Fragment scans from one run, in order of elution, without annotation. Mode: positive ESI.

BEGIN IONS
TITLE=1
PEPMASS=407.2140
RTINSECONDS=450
107.088 233
123.090 263
235.140 243
251.128 421
253.142 487
263.163 314
279.155 305
319.233 227
349.200 999
349.234 291
389.229 658
389.246 229
390.228 261
407.212 934
END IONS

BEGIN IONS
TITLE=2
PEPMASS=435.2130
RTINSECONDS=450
239.094 173
249.146 198
291.160 221
307.185 183
347.224 236
373.274 206
375.184 169
375.203 202
377.215 199
377.230 486
391.248 241
417.236 295
417.264 999
418.260 177
END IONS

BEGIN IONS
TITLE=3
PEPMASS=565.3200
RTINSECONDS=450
112.114 999
172.115 221
279.123 286
321.177 221
323.171 399
477.342 306
506.316 286
516.822 250
529.340 235
545.311 266
547.356 407
548.291 246
548.341 425
548.377 242
END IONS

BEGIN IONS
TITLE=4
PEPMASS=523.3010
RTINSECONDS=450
112.116 59
191.085 61
235.172 61
335.222 63
349.166 61
351.219 76
395.234 89
421.318 64
463.230 54
465.203 55
466.343 61
494.332 84
505.326 157
523.304 999
END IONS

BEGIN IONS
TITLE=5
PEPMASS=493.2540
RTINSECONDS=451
109.070 120
112.112 164
123.045 103
135.082 154
305.173 111
311.144 120
323.192 107
405.260 261
413.273 102
431.315 112
433.293 153
475.264 178
475.283 108
493.248 999
END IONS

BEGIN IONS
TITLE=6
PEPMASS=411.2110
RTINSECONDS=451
57.073 431
105.076 579
121.080 385
121.103 632
123.082 861
133.100 459
137.094 735
149.097 350
163.112 999
243.145 603
247.166 730
251.126 372
351.229 414
353.232 730
END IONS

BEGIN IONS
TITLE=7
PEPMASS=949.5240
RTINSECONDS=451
126.120 12
247.190 14
302.091 12
382.243 20
507.148 26
605.257 11
695.867 16
719.231 14
758.064 16
790.984 20
931.456 16
931.496 14
943.752 17
949.516 999
END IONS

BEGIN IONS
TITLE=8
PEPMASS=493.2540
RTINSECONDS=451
200.147 501
207.102 386
220.139 344
279.165 350
311.185 438
379.223 403
387.278 370
412.268 350
431.287 704
433.260 595
435.273 397
475.253 420
475.274 999
475.310 454
END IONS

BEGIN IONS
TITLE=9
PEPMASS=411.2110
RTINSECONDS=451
112.113 923
121.097 478
121.105 655
123.087 670
135.083 459
139.078 546
247.172 410
249.160 403
265.181 999
273.182 589
300.256 428
377.241 416
393.243 547
411.207 957
END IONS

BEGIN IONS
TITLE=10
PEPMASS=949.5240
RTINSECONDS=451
103.048 616
507.158 586
602.363 495
681.799 545
701.925 495
701.955 404
765.332 505
828.301 434
881.395 485
901.007 495
901.444 959
920.524 787
932.560 999
932.626 656
END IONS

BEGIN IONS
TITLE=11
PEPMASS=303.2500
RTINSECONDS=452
139.123 999
140.127 57
221.202 546
222.205 65
END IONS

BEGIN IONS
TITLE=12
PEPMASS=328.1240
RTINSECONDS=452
98.992 999
109.068 460
123.047 379
123.064 447
123.081 467
131.073 395
133.066 512
159.121 392
187.118 506
191.075 460
200.108 331
214.232 363
225.068 357
246.117 382
END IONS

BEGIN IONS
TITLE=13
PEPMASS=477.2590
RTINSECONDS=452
105.035 609
123.081 556
247.141 582
277.142 706
321.169 530
387.263 647
389.237 676
389.270 700
415.283 999
417.226 796
419.238 611
459.284 928
460.267 481
460.326 957
END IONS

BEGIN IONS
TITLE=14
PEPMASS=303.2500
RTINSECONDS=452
139.123 999
140.127 68
221.202 553
222.205 50
END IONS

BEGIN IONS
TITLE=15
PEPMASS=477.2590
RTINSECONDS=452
112.110 450
193.095 389
219.099 503
223.108 435
264.178 483
389.271 678
391.225 473
415.271 575
415.291 764
417.223 657
419.243 633
427.800 623
459.279 999
460.280 556
END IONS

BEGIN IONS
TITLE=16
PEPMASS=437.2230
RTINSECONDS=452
83.087 212
123.083 407
177.092 249
195.105 203
265.146 247
365.269 177
375.259 311
377.245 280
379.253 263
402.248 192
419.238 179
419.278 311
420.281 181
437.228 999
END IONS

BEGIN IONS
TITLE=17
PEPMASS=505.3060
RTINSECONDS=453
112.111 241
339.732 273
349.207 241
377.720 273
445.286 293
447.253 312
452.322 254
461.301 404
487.271 432
487.303 356
487.351 574
487.371 999
488.316 376
488.364 286
END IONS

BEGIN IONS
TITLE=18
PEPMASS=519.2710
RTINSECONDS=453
112.113 92
123.079 69
175.112 76
279.132 75
293.136 83
300.246 74
382.246 81
389.252 74
431.283 97
474.285 69
501.265 80
501.287 91
501.309 73
519.266 999
END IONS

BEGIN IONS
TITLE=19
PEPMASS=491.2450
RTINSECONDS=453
112.118 405
289.182 411
320.258 999
336.256 393
396.226 525
403.247 765
404.287 516
429.296 449
431.259 576
434.259 879
463.250 401
473.254 657
474.273 511
474.329 382
END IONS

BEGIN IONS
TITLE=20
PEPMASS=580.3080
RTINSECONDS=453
112.113 565
133.086 428
167.118 473
311.169 413
339.254 458
392.187 451
447.791 428
451.332 458
473.935 999
519.669 773
521.295 594
522.308 563
523.321 608
562.328 809
END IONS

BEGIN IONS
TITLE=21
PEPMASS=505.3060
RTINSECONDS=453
112.108 172
112.114 313
123.081 173
263.108 179
277.179 155
280.241 181
321.185 209
393.284 191
403.245 195
447.246 392
487.257 190
487.293 242
487.355 999
488.352 255
END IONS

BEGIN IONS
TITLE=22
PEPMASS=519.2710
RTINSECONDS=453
112.111 601
138.094 592
209.120 673
364.237 724
396.268 592
415.252 556
431.238 999
443.241 855
445.267 607
458.304 695
459.278 531
465.267 534
483.268 585
501.301 724
END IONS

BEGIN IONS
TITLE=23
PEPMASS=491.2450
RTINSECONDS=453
166.133 459
217.176 573
293.126 586
321.166 488
388.218 535
403.245 541
409.243 535
431.246 516
433.220 758
433.251 556
433.268 540
473.247 999
473.272 510
473.299 529
END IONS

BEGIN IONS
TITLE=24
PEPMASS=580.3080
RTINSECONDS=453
95.090 408
217.244 500
268.166 516
319.212 392
323.115 418
335.186 394
353.232 552
359.257 346
406.238 447
520.299 428
537.259 366
546.386 346
562.347 573
563.347 999
END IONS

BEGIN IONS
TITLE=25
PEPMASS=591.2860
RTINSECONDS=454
347.171 828
387.210 567
417.231 684
421.222 693
465.360 882
465.780 900
475.217 999
489.214 819
533.283 657
547.346 737
562.751 594
573.342 783
573.364 576
582.875 747
END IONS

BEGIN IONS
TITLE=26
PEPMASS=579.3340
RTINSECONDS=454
112.116 808
123.078 682
309.128 701
321.200 629
393.213 916
466.261 638
478.779 593
481.277 782
519.296 999
519.339 725
561.242 647
561.303 715
561.361 862
562.802 836
END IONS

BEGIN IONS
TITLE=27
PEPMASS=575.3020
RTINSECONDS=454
112.112 470
167.062 485
204.144 599
291.174 599
338.264 470
385.254 425
421.308 559
515.231 417
515.373 558
540.350 462
558.285 425
558.317 999
558.375 470
558.816 455
END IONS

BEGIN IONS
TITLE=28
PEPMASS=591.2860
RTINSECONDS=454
209.132 446
263.143 617
464.269 480
475.219 999
491.318 456
531.291 570
536.307 519
547.289 455
556.323 545
573.259 455
573.301 480
573.345 730
574.332 734
574.389 428
END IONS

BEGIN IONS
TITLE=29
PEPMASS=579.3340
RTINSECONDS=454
121.104 528
135.085 442
139.054 488
189.138 557
311.197 483
363.188 431
381.197 484
407.271 672
432.800 442
438.299 379
497.371 557
561.325 459
561.350 999
562.333 643
END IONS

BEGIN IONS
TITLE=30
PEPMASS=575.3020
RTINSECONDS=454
109.067 543
112.114 552
125.099 538
278.123 579
395.239 666
405.092 613
456.796 596
519.234 920
519.258 675
557.299 684
557.342 631
558.344 693
558.395 999
558.420 549
END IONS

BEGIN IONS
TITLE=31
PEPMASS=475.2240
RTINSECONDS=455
112.113 355
225.168 425
258.159 335
263.123 543
347.189 392
377.200 368
387.218 327
416.265 400
417.226 396
434.216 355
435.241 384
440.750 437
457.273 999
458.259 478
END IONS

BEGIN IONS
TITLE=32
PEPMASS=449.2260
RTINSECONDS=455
93.069 381
135.087 484
221.123 510
279.160 349
293.143 482
361.232 704
361.276 349
362.242 405
387.259 782
389.239 999
391.202 696
391.250 664
431.232 409
431.246 514
END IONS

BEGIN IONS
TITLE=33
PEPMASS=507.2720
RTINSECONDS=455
209.160 527
243.145 613
269.139 534
277.188 953
295.237 769
323.192 563
335.184 613
351.216 570
377.213 603
419.236 595
448.284 561
449.248 952
451.280 677
489.280 999
END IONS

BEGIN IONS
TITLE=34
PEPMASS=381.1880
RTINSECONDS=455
109.067 791
123.079 664
165.097 620
169.088 623
173.133 623
175.117 831
196.080 648
225.156 831
255.997 687
257.082 999
323.224 639
335.205 655
364.266 727
381.187 991
END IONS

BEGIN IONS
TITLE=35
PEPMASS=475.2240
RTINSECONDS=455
112.115 470
123.083 999
277.142 525
347.250 671
361.236 453
364.283 519
379.230 616
387.229 592
387.254 946
388.239 659
397.257 519
434.229 592
457.256 964
458.260 476
END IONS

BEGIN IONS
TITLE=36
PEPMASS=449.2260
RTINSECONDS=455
121.103 384
123.081 471
219.104 358
221.114 358
361.249 536
387.254 394
389.223 358
389.240 999
390.256 365
391.249 835
431.237 477
431.283 345
432.224 506
432.252 563
END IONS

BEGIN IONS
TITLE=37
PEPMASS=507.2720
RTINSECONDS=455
133.109 527
139.075 487
153.096 429
181.085 418
192.136 613
241.154 475
295.120 447
306.182 458
359.220 395
405.216 384
447.237 424
447.278 653
489.275 999
490.289 550
END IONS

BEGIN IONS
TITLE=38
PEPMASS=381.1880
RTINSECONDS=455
102.093 463
119.088 588
123.080 999
125.071 456
135.085 466
149.132 435
153.090 558
165.091 449
178.080 477
179.116 422
216.118 905
310.190 539
364.237 428
381.186 955
END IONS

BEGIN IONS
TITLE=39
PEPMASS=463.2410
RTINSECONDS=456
123.084 265
193.083 203
251.129 221
319.197 203
336.205 224
363.254 197
375.253 796
401.271 256
403.223 228
405.225 455
405.263 203
445.229 263
445.266 999
446.265 335
END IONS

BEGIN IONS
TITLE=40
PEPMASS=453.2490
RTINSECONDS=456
110.066 397
134.101 403
135.082 421
206.119 427
208.134 415
240.146 486
243.064 450
252.197 427
269.144 450
276.092 486
327.212 509
355.220 999
391.286 480
435.272 922
END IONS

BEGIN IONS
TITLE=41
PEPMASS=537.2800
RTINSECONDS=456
93.124 571
123.084 979
134.094 531
267.160 637
293.168 661
431.283 612
449.356 598
475.341 539
478.277 792
479.224 604
483.343 579
519.287 852
519.335 999
529.804 661
END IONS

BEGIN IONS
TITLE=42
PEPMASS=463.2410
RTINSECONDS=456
123.083 567
235.137 531
291.163 433
375.248 474
375.263 999
401.270 583
403.210 915
403.255 808
405.230 909
405.270 500
419.257 571
445.257 814
445.276 517
446.257 482
END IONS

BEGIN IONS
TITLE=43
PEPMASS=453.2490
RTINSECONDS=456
123.080 169
137.097 129
175.110 109
250.225 123
290.220 116
323.231 118
372.270 178
377.192 132
384.745 178
391.275 122
417.307 167
435.219 115
435.286 241
453.252 999
END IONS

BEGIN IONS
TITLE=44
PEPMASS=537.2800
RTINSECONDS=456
121.101 515
123.084 785
223.138 409
287.184 471
334.197 478
353.203 484
391.215 521
410.280 484
437.268 465
477.243 546
479.245 930
491.307 766
519.285 999
520.268 704
END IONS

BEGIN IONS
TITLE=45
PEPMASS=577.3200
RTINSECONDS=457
110.077 758
193.096 637
245.163 682
273.194 508
379.231 493
431.927 644
477.770 690
519.255 644
537.246 652
542.314 999
548.357 773
559.280 546
559.315 656
560.357 568
END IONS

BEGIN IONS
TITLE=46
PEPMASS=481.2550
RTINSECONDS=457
123.081 575
123.087 557
177.128 643
207.104 592
246.170 661
282.166 779
385.249 561
399.305 565
419.328 942
420.297 853
421.253 999
445.385 570
463.301 696
463.319 589
END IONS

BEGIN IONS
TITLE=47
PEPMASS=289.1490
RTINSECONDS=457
79.061 387
105.072 370
107.088 474
107.092 494
109.103 489
119.083 462
131.082 358
133.102 999
150.132 335
157.100 537
160.115 341
203.166 375
231.133 984
231.146 801
END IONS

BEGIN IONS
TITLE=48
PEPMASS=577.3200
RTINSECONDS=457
109.066 433
156.104 792
364.193 481
405.248 999
422.758 615
448.358 542
455.341 422
489.259 387
502.395 591
507.810 469
559.349 748
559.384 865
560.304 508
560.350 628
END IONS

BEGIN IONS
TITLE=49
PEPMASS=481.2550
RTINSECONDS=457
107.089 645
123.079 524
123.087 498
153.125 609
177.167 524
197.115 645
281.166 492
284.204 517
382.270 609
419.307 530
421.201 655
421.260 546
463.271 999
471.870 666
END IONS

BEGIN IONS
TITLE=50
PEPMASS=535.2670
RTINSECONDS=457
105.074 478
392.312 393
419.052 436
435.252 606
447.281 939
475.299 579
477.268 483
477.288 697
478.318 409
492.130 510
499.300 415
513.296 999
517.345 430
518.365 415
END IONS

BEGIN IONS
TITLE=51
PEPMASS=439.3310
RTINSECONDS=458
95.086 999
107.086 639
109.103 665
121.102 757
133.103 714
139.112 758
147.118 750
149.133 959
159.117 651
161.133 910
175.149 866
201.164 912
227.181 607
421.349 974
END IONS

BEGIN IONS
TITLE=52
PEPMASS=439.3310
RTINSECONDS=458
95.087 999
107.086 697
119.087 749
121.101 661
133.102 759
135.118 854
147.118 727
149.132 894
161.134 889
175.150 910
201.164 894
215.181 748
227.182 668
421.347 681
END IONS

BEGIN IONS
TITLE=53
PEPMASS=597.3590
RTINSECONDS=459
121.104 158
135.117 218
149.136 194
159.117 196
161.133 226
175.150 220
219.183 216
245.191 664
273.225 261
285.225 351
299.244 208
365.195 233
421.349 999
579.369 436
END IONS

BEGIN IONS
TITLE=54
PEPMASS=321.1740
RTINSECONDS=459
91.053 566
91.057 999
93.074 700
95.088 515
107.084 865
109.103 797
123.081 613
133.106 593
137.093 681
149.095 574
250.130 642
251.197 914
276.178 693
303.194 973
END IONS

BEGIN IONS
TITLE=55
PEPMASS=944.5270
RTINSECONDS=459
163.061 60
421.346 153
422.351 376
423.343 65
423.357 170
439.359 378
440.361 999
441.365 806
442.369 272
598.387 147
599.394 101
600.389 183
797.468 59
798.458 116
END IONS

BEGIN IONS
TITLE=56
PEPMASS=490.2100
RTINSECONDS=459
219.106 505
277.139 360
287.192 396
363.212 564
403.243 437
429.269 360
431.246 513
433.262 640
447.283 502
472.266 736
473.234 475
473.254 691
473.278 594
473.302 999
END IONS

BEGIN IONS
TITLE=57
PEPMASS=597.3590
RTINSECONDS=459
121.102 178
135.117 199
149.134 410
175.147 275
189.166 287
201.166 263
227.181 174
245.193 999
255.221 162
285.225 232
421.343 498
421.358 293
422.354 527
579.369 392
END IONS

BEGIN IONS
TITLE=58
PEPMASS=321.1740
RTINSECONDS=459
93.072 831
95.085 478
106.079 478
119.086 907
145.102 537
149.135 999
151.121 831
204.145 663
204.981 588
228.140 546
276.244 495
292.176 562
303.194 970
321.171 571
END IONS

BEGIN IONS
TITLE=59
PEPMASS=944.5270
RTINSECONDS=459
421.355 166
422.351 239
423.352 177
424.361 83
439.358 421
440.360 999
441.364 814
442.367 273
598.391 134
599.387 182
600.392 202
618.400 80
798.461 128
944.522 140
END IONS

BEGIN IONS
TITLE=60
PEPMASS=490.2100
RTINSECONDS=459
95.088 598
229.131 451
263.133 818
319.167 497
347.224 588
362.221 485
403.260 474
403.279 477
430.265 639
431.240 462
433.257 976
444.275 602
449.248 458
473.308 999
END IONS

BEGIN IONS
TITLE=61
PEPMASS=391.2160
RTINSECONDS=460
121.104 111
123.078 145
163.114 184
165.087 118
219.100 121
221.129 138
263.166 445
303.229 108
303.245 130
333.203 228
333.221 172
373.241 580
374.249 132
391.221 999
END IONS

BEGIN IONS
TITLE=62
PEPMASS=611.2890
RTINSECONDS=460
150.181 188
177.137 197
321.731 197
325.146 200
334.211 236
382.122 212
423.202 999
437.224 576
451.756 224
453.269 274
534.779 227
549.353 197
593.302 352
593.347 335
END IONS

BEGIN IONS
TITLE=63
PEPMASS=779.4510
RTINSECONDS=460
129.058 213
141.022 211
191.081 262
305.084 294
323.112 266
421.343 293
421.360 516
439.352 999
439.376 399
440.245 268
440.374 588
554.249 291
663.345 239
734.398 223
END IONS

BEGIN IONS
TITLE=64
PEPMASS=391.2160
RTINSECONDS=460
135.087 718
203.108 601
204.099 616
205.158 533
237.109 494
263.165 539
303.230 567
329.243 472
333.206 999
347.224 506
351.216 937
373.226 528
373.243 953
374.231 674
END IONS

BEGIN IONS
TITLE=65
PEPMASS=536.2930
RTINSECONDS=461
176.149 589
247.140 430
292.194 999
327.174 356
333.198 368
335.220 356
348.230 380
351.209 414
391.196 548
450.872 405
454.299 331
475.334 347
519.291 393
519.352 340
END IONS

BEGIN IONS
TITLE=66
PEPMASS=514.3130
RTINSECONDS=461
152.109 999
153.112 146
171.102 147
227.136 85
245.143 200
246.146 46
252.198 510
253.204 57
270.210 79
311.253 46
326.235 115
496.326 55
497.342 55
514.316 225
END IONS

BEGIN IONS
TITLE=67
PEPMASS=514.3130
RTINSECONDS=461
100.116 107
123.122 104
125.099 110
152.108 999
153.110 116
153.122 100
227.126 126
252.199 594
252.215 98
270.213 118
326.231 99
326.245 141
327.245 102
496.294 115
END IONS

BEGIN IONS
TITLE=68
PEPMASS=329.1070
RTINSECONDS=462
85.108 488
91.058 782
119.084 999
121.099 912
123.118 912
133.115 684
161.093 488
163.080 651
191.075 561
200.148 815
240.103 510
271.134 760
284.200 510
315.165 812
END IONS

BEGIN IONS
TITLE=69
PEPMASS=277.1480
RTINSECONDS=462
84.968 337
93.072 515
107.086 431
109.106 355
119.090 324
123.083 919
134.106 297
147.121 459
163.114 346
174.109 373
195.117 348
201.048 999
232.216 456
249.159 306
END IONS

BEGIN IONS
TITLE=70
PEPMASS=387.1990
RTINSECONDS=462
149.133 652
160.114 451
177.129 729
181.045 597
233.117 409
243.152 604
249.127 533
261.142 583
262.217 396
306.246 451
346.174 552
351.223 437
369.195 445
370.211 999
END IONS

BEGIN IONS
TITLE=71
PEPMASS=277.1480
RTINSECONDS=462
91.054 653
93.072 999
107.084 800
109.102 674
119.084 687
123.083 894
133.109 679
137.098 935
176.110 687
184.119 653
195.185 818
199.146 822
201.058 656
262.165 710
END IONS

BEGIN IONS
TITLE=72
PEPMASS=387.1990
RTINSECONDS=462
100.116 649
109.101 875
151.112 638
175.073 865
189.128 669
240.147 824
254.197 649
259.126 721
280.155 628
347.172 811
347.186 999
352.249 865
370.264 875
370.684 957
END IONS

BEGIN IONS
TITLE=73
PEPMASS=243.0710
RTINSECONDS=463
77.040 221
91.056 45
105.034 999
106.035 27
117.069 29
128.062 34
129.069 37
141.070 53
143.086 38
145.066 38
154.079 81
169.101 33
173.061 117
179.085 28
END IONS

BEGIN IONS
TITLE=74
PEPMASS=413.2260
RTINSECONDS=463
83.050 269
133.101 419
147.115 145
193.122 219
203.107 133
203.117 136
207.103 134
209.118 999
221.119 518
249.183 145
277.180 574
347.221 234
395.243 305
396.248 167
END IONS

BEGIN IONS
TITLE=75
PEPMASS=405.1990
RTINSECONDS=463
123.083 384
176.141 999
176.151 867
245.164 381
261.140 441
267.124 413
317.211 705
323.240 426
343.224 378
345.207 873
347.185 790
347.223 398
361.243 457
387.214 876
END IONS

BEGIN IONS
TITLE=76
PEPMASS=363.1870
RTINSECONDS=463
121.108 229
137.099 199
207.094 184
218.169 170
221.127 170
226.215 327
226.229 181
236.168 211
275.196 269
305.167 274
305.180 999
323.147 262
323.160 195
345.199 264
END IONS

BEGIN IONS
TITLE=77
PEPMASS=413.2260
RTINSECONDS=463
133.101 222
147.117 159
175.113 220
177.130 142
179.107 206
193.124 175
209.119 999
221.120 446
249.193 206
277.181 341
347.225 277
395.239 409
395.255 201
413.224 137
END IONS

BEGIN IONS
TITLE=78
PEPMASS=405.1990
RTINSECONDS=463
121.104 195
123.082 204
176.146 999
190.158 283
190.169 417
261.141 211
261.154 299
317.206 679
323.206 241
345.200 283
347.184 309
387.218 477
387.256 320
388.243 202
END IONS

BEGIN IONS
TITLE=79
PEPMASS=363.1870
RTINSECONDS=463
107.087 263
121.103 211
133.100 253
159.124 180
180.072 245
207.099 321
207.152 220
275.208 218
281.141 295
305.171 999
305.189 271
305.201 194
323.148 898
346.245 375
END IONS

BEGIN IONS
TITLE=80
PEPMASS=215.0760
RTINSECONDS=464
77.041 132
91.054 265
115.057 117
128.055 108
128.063 547
129.070 365
137.063 98
141.071 999
142.078 108
143.087 142
154.079 720
155.083 189
169.103 200
181.070 111
END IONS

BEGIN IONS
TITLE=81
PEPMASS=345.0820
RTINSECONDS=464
107.086 531
109.105 450
111.044 473
119.091 549
133.071 457
134.101 476
147.118 999
173.129 503
176.106 642
177.134 424
205.143 463
247.110 437
327.207 993
328.228 503
END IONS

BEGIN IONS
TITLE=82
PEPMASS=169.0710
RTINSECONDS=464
115.055 433
116.062 37
127.050 43
128.063 414
129.070 120
141.071 452
142.072 30
152.060 131
153.070 999
154.077 962
155.076 67
155.082 58
155.093 41
165.077 41
END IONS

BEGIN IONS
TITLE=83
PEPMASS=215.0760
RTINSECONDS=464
91.053 287
91.059 214
105.035 120
128.065 430
129.070 415
131.090 122
141.072 999
143.086 227
153.069 236
154.079 973
155.087 189
156.095 194
169.096 103
169.103 148
END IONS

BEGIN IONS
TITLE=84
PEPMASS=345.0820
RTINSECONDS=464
107.089 487
110.110 487
132.097 384
148.103 410
159.116 525
174.102 378
180.095 416
196.123 365
197.125 438
209.109 365
264.192 434
264.209 999
327.214 384
327.227 385
END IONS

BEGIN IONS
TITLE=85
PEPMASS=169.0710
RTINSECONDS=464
77.042 44
115.057 301
117.076 50
127.059 58
128.065 569
129.069 85
141.071 485
142.073 135
152.064 246
153.071 999
154.075 528
154.084 467
155.080 103
155.093 55
END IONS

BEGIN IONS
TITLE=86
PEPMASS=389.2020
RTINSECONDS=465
82.081 273
135.086 400
193.089 357
193.129 322
228.158 273
244.160 317
261.210 516
262.167 295
289.184 397
331.192 622
348.170 375
371.181 362
371.210 341
371.234 999
END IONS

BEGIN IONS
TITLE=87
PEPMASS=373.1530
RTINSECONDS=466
175.016 999
176.024 37
231.079 82
261.053 103
317.115 145
END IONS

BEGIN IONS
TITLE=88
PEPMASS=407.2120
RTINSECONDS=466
223.093 163
235.132 213
247.089 162
247.104 230
251.128 485
261.154 163
279.206 209
319.225 212
347.220 220
349.167 287
349.201 999
362.251 199
389.226 577
389.243 664
END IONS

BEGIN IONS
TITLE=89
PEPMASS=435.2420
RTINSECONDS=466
123.080 28
135.087 27
277.197 25
333.239 24
335.258 31
347.260 126
373.274 43
375.208 26
377.215 24
377.230 55
395.162 999
396.163 44
417.266 34
417.283 43
END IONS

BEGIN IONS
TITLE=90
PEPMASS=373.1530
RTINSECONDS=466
175.016 999
176.020 39
231.081 63
243.042 24
261.054 69
317.118 123
END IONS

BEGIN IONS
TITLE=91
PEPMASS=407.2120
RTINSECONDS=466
123.081 179
187.081 377
215.073 175
221.118 184
247.098 374
251.124 311
253.145 175
345.278 204
347.180 196
349.201 999
349.234 291
389.229 473
389.270 297
390.233 327
END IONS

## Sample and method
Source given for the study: cover crops
Preparation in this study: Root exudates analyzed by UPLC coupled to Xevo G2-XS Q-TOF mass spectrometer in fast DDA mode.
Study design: Root exudates of about 19 cover crop species were profiled by untapped LC-MS/MS in data-dependent acquisition mode. Each species has about three replicates, alongside pooled QC and blank samples. The design supports comparing exudate profiles between species.
Sample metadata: material: root exudate
Project: CoverCrop RootExudates LCMS/MS DDA
Tags: cover crops
